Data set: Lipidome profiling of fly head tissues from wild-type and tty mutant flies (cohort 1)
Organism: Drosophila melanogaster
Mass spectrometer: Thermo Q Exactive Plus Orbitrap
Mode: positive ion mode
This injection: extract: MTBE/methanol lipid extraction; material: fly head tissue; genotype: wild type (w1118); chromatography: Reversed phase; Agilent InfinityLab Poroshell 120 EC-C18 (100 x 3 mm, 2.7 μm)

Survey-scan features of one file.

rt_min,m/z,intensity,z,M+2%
6.26,316.176,1.1e5,1,-
6.29,443.275,6.5e4,-,-
6.34,324.084,1.1e5,-,-
6.36,330.191,1.3e5,1,-
6.44,461.171,6.0e4,-,-
6.44,497.121,6.0e4,-,-
6.47,481.147,5.4e5,-,-
6.47,324.066,1.2e5,-,-
6.47,326.063,8.4e4,1,16
6.49,377.192,1.7e5,1,-
6.54,482.150,1.6e5,-,-
6.54,420.201,5.5e5,1,-
6.54,448.233,1.5e5,1,-
6.56,403.175,4.9e5,1,4
6.57,441.131,2.1e5,1,-
6.57,301.068,9.1e4,-,-
6.58,369.097,2.5e5,1,-
6.61,378.212,3.7e5,1,-
6.61,421.317,2.4e5,1,-
6.61,500.281,1.3e5,-,-
6.62,790.379,3.0e5,-,-
6.62,430.203,2.4e5,-,-
6.62,449.348,1.9e5,1,-
6.62,768.538,6.8e4,1,-
6.62,486.285,6.7e4,1,-
6.63,369.169,3.3e5,1,4
6.63,398.241,2.0e5,-,-
6.63,385.165,1.9e5,1,-
6.63,413.176,1.9e5,-,-
6.63,394.283,1.1e5,-,-
6.63,476.245,8.9e4,-,-
6.64,425.136,6.0e5,1,8
6.64,418.222,4.1e5,1,6
6.64,489.304,2.7e5,1,-
6.64,458.234,1.5e5,1,12
6.64,461.272,1.5e5,-,-
6.65,445.233,2.3e5,-,-
6.65,447.217,5.9e4,-,-
6.66,537.879,1.1e5,-,-
6.66,435.158,7.4e4,1,-
6.66,431.187,6.9e4,1,-
6.66,431.206,6.0e4,-,-
6.67,460.269,5.3e5,-,-
6.67,448.213,2.2e5,1,-
6.67,446.253,1.9e5,1,-
6.67,791.383,1.6e5,1,-
6.69,434.244,1.3e5,1,-
6.69,303.163,1.2e5,-,-
6.69,429.206,6.4e4,1,-
6.70,389.264,1.5e5,1,-
6.71,347.217,7.0e4,-,-
6.73,302.160,6.1e5,-,-
6.73,324.141,9.3e4,-,-
6.73,360.087,6.7e4,1,75
6.79,446.237,8.1e4,1,-
6.80,449.149,6.2e4,-,-
6.82,466.175,1.2e5,1,-
6.96,373.165,7.2e4,-,-
7.01,355.154,7.2e4,-,-
7.01,395.147,6.7e4,1,-
7.03,356.280,6.4e4,-,-
7.04,370.295,7.3e4,1,-
7.06,421.205,1.0e5,-,-
7.09,420.202,4.3e5,-,-
7.09,403.175,4.2e5,1,3
7.09,832.506,6.4e4,1,-
7.14,788.479,9.6e4,1,-
7.14,359.206,5.8e4,-,-
7.15,744.453,1.4e5,1,12
7.16,331.002,1.0e5,1,-
7.16,583.256,6.1e4,1,-
7.18,327.008,3.4e5,1,95
7.18,700.427,1.8e5,1,11
7.18,346.223,7.4e4,-,-
7.21,401.160,6.5e4,-,-
7.25,656.401,1.7e5,1,9
7.25,333.300,7.8e4,-,-
7.25,423.142,7.6e4,1,-
7.27,612.375,1.5e5,1,-
7.31,332.297,4.0e5,-,-
7.31,568.348,1.0e5,-,-
7.35,338.108,1.0e5,1,-
7.36,315.123,7.1e5,1,2
7.36,331.300,9.9e4,-,-
7.37,332.149,5.5e5,1,-
7.37,376.304,6.7e4,-,-
7.37,624.208,6.4e5,-,-
7.37,594.161,7.4e4,1,-
7.37,524.322,6.8e4,1,-
7.38,402.228,1.4e5,1,-
7.40,337.105,5.0e5,-,-
7.40,625.211,2.2e5,-,-
7.40,629.163,1.4e5,1,-
7.40,415.211,7.4e4,-,-
7.40,352.252,6.2e4,1,-
7.41,301.285,3.3e5,1,-
7.41,317.172,6.7e4,-,-
7.43,304.300,5.8e5,-,-
7.43,463.136,4.8e5,1,4
7.43,354.285,1.5e5,-,-
7.44,441.154,2.7e5,1,4
7.44,479.110,1.1e5,-,-
7.44,486.212,1.0e5,1,-
7.44,307.152,6.6e4,-,-
7.45,324.274,7.8e4,1,-
7.45,697.269,6.0e4,-,-
7.46,301.216,2.0e5,-,-
7.46,307.248,1.6e5,-,-
7.48,696.265,1.6e5,-,-
7.48,305.303,1.4e5,1,-
7.51,590.207,5.9e4,1,-
7.53,409.281,3.2e5,1,3
7.53,438.271,1.1e5,1,-
7.54,522.365,6.0e4,-,-
7.56,479.359,5.4e5,1,5
7.62,372.159,6.9e4,1,-
7.63,336.157,1.4e5,1,-
7.63,390.170,1.0e5,-,-
7.63,633.351,1.0e5,1,-
7.64,311.219,1.2e5,1,-
7.69,404.220,6.6e5,1,-
7.69,425.149,1.6e5,1,-
7.69,488.314,6.1e5,1,5
7.69,432.251,6.1e5,1,3
7.69,343.295,1.7e5,1,-
7.71,474.298,5.8e5,1,-
7.74,301.216,2.8e5,-,-
7.74,323.198,7.8e4,1,26
7.74,331.130,7.4e4,-,-
7.77,409.237,1.1e5,-,-
7.79,382.316,1.7e5,1,-
7.79,460.282,8.4e4,-,-
7.79,484.254,6.8e4,-,-
7.79,302.224,6.7e4,-,-
7.79,303.232,5.8e4,-,-
7.80,418.235,9.4e4,-,-
7.80,302.219,6.2e4,-,-
7.81,343.133,2.6e5,1,-
7.81,698.180,2.0e5,-,-
7.82,304.284,3.2e5,1,-
7.82,373.177,1.3e5,1,-
7.83,469.403,3.7e5,1,-
7.83,614.181,2.2e5,1,-
7.83,678.177,1.5e5,1,-
7.83,322.259,1.1e5,-,-
7.83,386.209,8.7e4,-,-
7.83,699.183,8.7e4,-,-
7.83,302.305,7.7e4,1,-
7.83,456.287,5.9e4,-,-
7.84,369.182,1.6e5,1,-
7.84,302.196,6.4e4,-,-
7.84,632.171,6.1e4,-,-
7.85,305.232,8.1e4,1,34
7.86,502.330,6.6e4,-,-
7.87,455.387,5.7e5,-,-
7.87,441.372,2.9e5,-,-
7.87,310.201,1.9e5,-,-
7.87,470.303,6.1e4,-,-
7.88,360.328,1.1e5,-,-
7.89,646.151,6.0e4,-,-
7.90,302.139,1.3e5,-,-
7.90,327.100,6.5e4,-,-
7.91,594.308,8.4e4,1,-
7.91,539.366,6.5e4,-,-
7.92,311.126,4.1e5,1,-
7.92,458.303,1.6e5,2,-
7.92,456.391,1.5e5,1,-
7.92,517.353,1.1e5,-,-
7.92,1046.058,8.7e4,1,86
7.92,442.375,7.3e4,-,-
7.93,352.321,8.3e4,-,-
7.94,480.317,1.1e5,2,-
7.95,327.078,4.2e5,-,-
7.95,307.094,1.1e5,-,-
7.95,458.181,3.4e5,1,-
7.95,441.154,2.3e5,-,-
7.95,463.136,1.4e5,-,-
7.95,599.263,1.1e5,-,-
7.95,423.144,1.1e5,-,-
7.95,854.547,5.8e4,-,-
7.96,436.290,2.4e5,2,-
7.96,337.234,1.0e5,-,-
7.96,972.646,8.3e4,-,-
7.96,315.253,6.0e4,-,-
7.97,495.340,1.9e5,2,-
7.97,844.281,8.2e4,-,-
7.98,330.227,6.2e4,-,-
7.98,437.374,5.9e4,-,-
7.99,300.309,3.7e5,-,-
7.99,431.891,2.9e5,-,-
7.99,448.918,8.7e4,-,-
7.99,328.081,8.1e4,-,-
7.99,332.279,6.5e4,-,-
7.99,442.158,5.8e4,-,-
8.01,473.327,2.2e5,2,-
8.02,449.912,6.4e5,-,-
8.02,414.277,2.9e5,2,-
8.02,928.620,1.8e5,1,18
8.02,810.521,1.2e5,1,18
8.02,349.141,6.7e4,1,-
